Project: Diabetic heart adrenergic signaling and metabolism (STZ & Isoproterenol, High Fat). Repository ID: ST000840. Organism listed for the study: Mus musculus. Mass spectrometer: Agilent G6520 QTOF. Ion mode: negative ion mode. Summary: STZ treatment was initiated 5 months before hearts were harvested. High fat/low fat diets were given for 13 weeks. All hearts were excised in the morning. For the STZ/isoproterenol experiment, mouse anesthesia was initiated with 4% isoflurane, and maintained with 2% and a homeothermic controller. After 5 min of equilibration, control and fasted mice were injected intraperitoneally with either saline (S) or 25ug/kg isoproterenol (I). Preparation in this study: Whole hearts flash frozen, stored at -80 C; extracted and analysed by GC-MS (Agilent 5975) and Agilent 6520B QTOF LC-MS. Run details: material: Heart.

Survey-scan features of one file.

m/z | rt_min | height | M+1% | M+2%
407.281 | 1.73 | 1.9e3 | - | -
141.019 | 1.75 | 4.4e3 | - | -
197.809 | 1.78 | 3.3e3 | - | -
195.811 | 1.80 | 2.6e3 | - | -
433.295 | 1.85 | 3.5e3 | 39 | -
242.177 | 1.93 | 6.2e4 | 15 | 2
621.320 | 1.93 | 5.4e3 | 46 | 56
157.124 | 1.95 | 4.2e4 | 11 | 1
389.293 | 1.95 | 1.1e4 | 28 | -
226.181 | 1.95 | 2.2e3 | - | -
350.307 | 1.96 | 3.8e3 | 31 | -
255.233 | 1.98 | 3.6e4 | 18 | -
585.343 | 2.00 | 1.2e4 | 39 | -
352.322 | 2.00 | 2.8e3 | 28 | -
338.306 | 2.00 | 2.7e3 | 30 | -
398.328 | 2.00 | 2.0e3 | - | -
214.146 | 2.00 | 1.9e3 | - | -
308.297 | 2.01 | 2.8e4 | 23 | -
727.994 | 2.01 | 3.0e3 | - | -
996.011 | 2.03 | 1.4e4 | 24 | 6
428.340 | 2.03 | 1.9e3 | - | -
334.312 | 2.05 | 9.2e3 | 27 | -
283.265 | 2.06 | 2.6e5 | 19 | 2
417.323 | 2.06 | 9.3e4 | 26 | 5
59.015 | 2.06 | 2.6e4 | 4 | -
108.997 | 2.06 | 4.6e3 | - | -
270.208 | 2.06 | 3.1e3 | 24 | -
391.290 | 2.08 | 3.1e3 | 31 | -
563.553 | 2.08 | 2.0e3 | 48 | -
461.338 | 2.10 | 2.2e3 | - | -
223.134 | 2.11 | 3.0e3 | - | -
587.333 | 2.11 | 1.9e3 | - | -
366.338 | 2.13 | 9.3e4 | 25 | 5
348.327 | 2.13 | 6.1e3 | 35 | -
329.289 | 2.13 | 5.6e3 | 27 | -
641.573 | 2.13 | 3.4e3 | 47 | 24
345.282 | 2.13 | 2.9e3 | 37 | -
426.360 | 2.15 | 1.2e5 | 27 | 5
405.157 | 2.15 | 2.6e4 | 30 | 14
401.328 | 2.15 | 1.1e4 | - | -
285.099 | 2.15 | 8.0e3 | 31 | -
223.029 | 2.15 | 7.0e3 | 24 | -
599.237 | 2.15 | 6.6e3 | 56 | 27
551.345 | 2.15 | 5.4e3 | 51 | 31
239.061 | 2.15 | 4.7e3 | 27 | -
297.049 | 2.15 | 4.6e3 | - | -
165.041 | 2.15 | 4.5e3 | - | -
313.080 | 2.15 | 3.1e3 | - | -
479.179 | 2.15 | 3.1e3 | 46 | -
359.120 | 2.15 | 2.9e3 | - | -
412.344 | 2.15 | 2.7e3 | - | -
473.385 | 2.15 | 2.6e3 | - | -
310.312 | 2.15 | 2.5e3 | - | -
212.083 | 2.15 | 2.1e3 | - | -
371.067 | 2.15 | 1.9e3 | - | -
123.012 | 2.15 | 1.8e3 | - | -
336.328 | 2.16 | 5.8e5 | 22 | 3
271.101 | 2.16 | 3.4e3 | - | -
533.397 | 2.16 | 2.1e3 | - | -
372.304 | 2.18 | 5.8e3 | 29 | 39
402.316 | 2.20 | 2.2e5 | 25 | 35
393.278 | 2.20 | 3.7e4 | 24 | 34
599.529 | 2.20 | 7.7e3 | 43 | 37
437.304 | 2.20 | 7.2e3 | - | -
287.056 | 2.20 | 3.5e3 | - | -
439.299 | 2.20 | 3.0e3 | - | -
509.361 | 2.20 | 2.5e3 | 42 | 54
365.249 | 2.20 | 2.1e3 | - | -
627.560 | 2.20 | 2.0e3 | 47 | 45
421.309 | 2.23 | 4.8e3 | 35 | 36
587.321 | 2.23 | 4.7e3 | 42 | 56
585.475 | 2.23 | 2.4e3 | 45 | 46
501.105 | 2.23 | 2.2e3 | - | -
681.530 | 2.23 | 2.1e3 | 42 | -
441.134 | 2.25 | 3.8e4 | 32 | 44
677.550 | 2.25 | 1.0e4 | 55 | 67
635.211 | 2.25 | 6.0e3 | 53 | 54
257.926 | 2.25 | 2.1e3 | - | -
955.973 | 2.26 | 2.6e5 | - | -
957.971 | 2.26 | 8.8e4 | 20 | 3
258.922 | 2.26 | 7.6e3 | - | -
209.067 | 2.26 | 5.5e3 | - | -
330.920 | 2.26 | 3.0e3 | 29 | 47
312.909 | 2.26 | 1.8e3 | - | -
245.044 | 2.28 | 2.6e4 | 9 | 47
367.245 | 2.28 | 1.9e4 | 25 | 33
411.109 | 2.28 | 1.8e4 | 23 | 37
116.929 | 2.28 | 1.6e4 | - | -
134.895 | 2.28 | 1.2e4 | - | -
136.892 | 2.28 | 4.4e3 | 14 | -
709.943 | 2.28 | 3.1e3 | - | -
249.039 | 2.28 | 1.9e3 | - | -
117.929 | 2.28 | 1.9e3 | - | -
519.113 | 2.30 | 8.0e3 | 40 | 51
325.036 | 2.30 | 3.7e3 | 19 | 24
331.268 | 2.31 | 1.1e4 | 30 | 12
520.112 | 2.31 | 1.8e3 | - | -
405.156 | 2.33 | 2.1e4 | 31 | 11
211.080 | 2.33 | 2.0e4 | 15 | 6
93.035 | 2.33 | 1.4e4 | 6 | -
391.289 | 2.33 | 1.2e4 | 29 | -
59.015 | 2.33 | 1.2e4 | - | -
426.359 | 2.33 | 8.4e3 | 25 | 8
271.101 | 2.33 | 7.5e3 | 20 | -
285.099 | 2.33 | 5.6e3 | 28 | -
417.323 | 2.33 | 4.7e3 | 29 | -
465.130 | 2.33 | 4.3e3 | 33 | -
289.058 | 2.35 | 5.9e3 | - | -
146.028 | 2.36 | 2.4e3 | - | -
996.010 | 2.43 | 5.1e3 | 27 | 5
255.089 | 2.59 | 9.2e3 | - | -
375.132 | 2.63 | 5.6e3 | 25 | -
312.046 | 2.91 | 1.8e3 | - | -
421.228 | 3.01 | 1.1e5 | 23 | 8
241.074 | 3.03 | 5.9e3 | 20 | -
479.186 | 3.03 | 2.5e3 | 28 | 37
307.196 | 3.11 | 2.9e3 | - | -
323.191 | 3.12 | 2.0e3 | - | -
134.048 | 3.14 | 8.7e3 | - | -
367.228 | 3.14 | 2.2e3 | 29 | -
381.235 | 3.14 | 1.8e3 | 26 | -
293.180 | 3.16 | 3.9e3 | - | -
364.359 | 3.16 | 1.9e3 | - | -
289.058 | 3.17 | 2.3e3 | - | -
309.176 | 3.17 | 2.1e3 | - | -
279.164 | 3.21 | 2.5e3 | - | -
265.149 | 3.26 | 5.5e3 | - | -
349.207 | 3.27 | 4.0e3 | 25 | -
325.186 | 3.37 | 5.2e3 | - | -
311.170 | 3.46 | 7.6e3 | 21 | 15
194.908 | 3.51 | 3.4e3 | - | -
297.154 | 3.54 | 3.2e3 | 28 | -
465.128 | 3.67 | 1.8e3 | - | -
312.045 | 3.69 | 2.8e3 | - | -
208.072 | 3.72 | 1.8e3 | - | -
89.026 | 3.87 | 2.8e3 | - | -
248.046 | 3.87 | 2.4e3 | - | -
119.036 | 3.90 | 2.1e4 | - | -
428.136 | 3.90 | 3.1e3 | - | -
247.042 | 3.94 | 2.5e4 | - | -
209.068 | 3.94 | 1.3e4 | - | -
313.042 | 3.99 | 1.0e4 | - | -
427.128 | 3.99 | 8.5e3 | - | -
245.045 | 4.02 | 6.6e4 | 9 | -
429.136 | 4.02 | 6.9e3 | 26 | -
391.020 | 4.02 | 4.1e3 | - | -
426.132 | 4.05 | 2.3e3 | - | -
101.026 | 4.07 | 3.6e3 | - | -
281.249 | 4.29 | 2.6e3 | - | -
255.234 | 4.47 | 7.0e4 | 18 | -
269.249 | 4.47 | 3.0e3 | 20 | -
241.218 | 4.52 | 3.0e3 | 20 | -
283.265 | 4.58 | 9.5e4 | 19 | 3
227.203 | 4.60 | 5.3e3 | 19 | -
135.032 | 4.88 | 1.8e3 | - | -
232.925 | 5.05 | 3.1e3 | 26 | -
199.171 | 5.05 | 1.9e3 | - | -
289.060 | 5.78 | 2.3e3 | - | -
208.936 | 5.99 | 2.4e3 | - | -
208.072 | 6.23 | 2.1e3 | - | -
157.124 | 6.28 | 3.9e3 | 12 | -
258.922 | 6.76 | 2.4e3 | - | -
325.031 | 6.92 | 2.1e3 | - | -
285.101 | 7.04 | 2.7e3 | 25 | -
143.108 | 7.05 | 1.9e3 | - | -
194.907 | 7.17 | 5.6e3 | - | -
208.072 | 7.22 | 1.9e3 | - | -
116.930 | 7.24 | 2.1e3 | - | -
406.159 | 7.42 | 1.9e3 | - | -
207.070 | 7.47 | 1.1e4 | - | -
289.063 | 7.54 | 1.9e3 | - | -
270.208 | 7.60 | 2.1e3 | - | -
175.044 | 7.65 | 2.3e4 | - | -
176.046 | 7.72 | 3.0e3 | - | -
225.114 | 7.83 | 3.1e3 | - | -
232.925 | 7.88 | 2.6e3 | - | -
247.045 | 8.07 | 3.3e3 | - | -
278.154 | 8.22 | 1.9e3 | - | -
242.177 | 8.23 | 5.6e4 | 15 | 2
264.159 | 8.25 | 2.2e3 | - | -
233.003 | 8.26 | 2.6e3 | - | -
233.045 | 8.38 | 3.0e3 | - | -
635.210 | 8.45 | 2.2e3 | - | -
289.062 | 8.48 | 1.9e3 | - | -
228.162 | 8.63 | 3.1e3 | 21 | -
121.030 | 8.85 | 4.8e3 | 12 | -
571.499 | 8.93 | 2.6e3 | 39 | -
247.048 | 8.94 | 2.4e3 | - | -
182.924 | 9.06 | 2.0e3 | - | -
214.145 | 9.11 | 2.6e3 | - | -
288.890 | 9.11 | 1.8e3 | - | -
116.966 | 9.16 | 5.0e3 | - | -
188.940 | 9.21 | 1.4e4 | - | -
233.003 | 9.26 | 1.9e3 | - | -
238.886 | 9.28 | 3.7e3 | - | -
410.822 | 9.29 | 2.4e3 | - | -
176.984 | 9.31 | 3.6e3 | - | -
164.979 | 9.31 | 1.9e3 | - | -
306.855 | 9.33 | 3.1e3 | - | -
344.851 | 9.33 | 2.9e3 | - | -
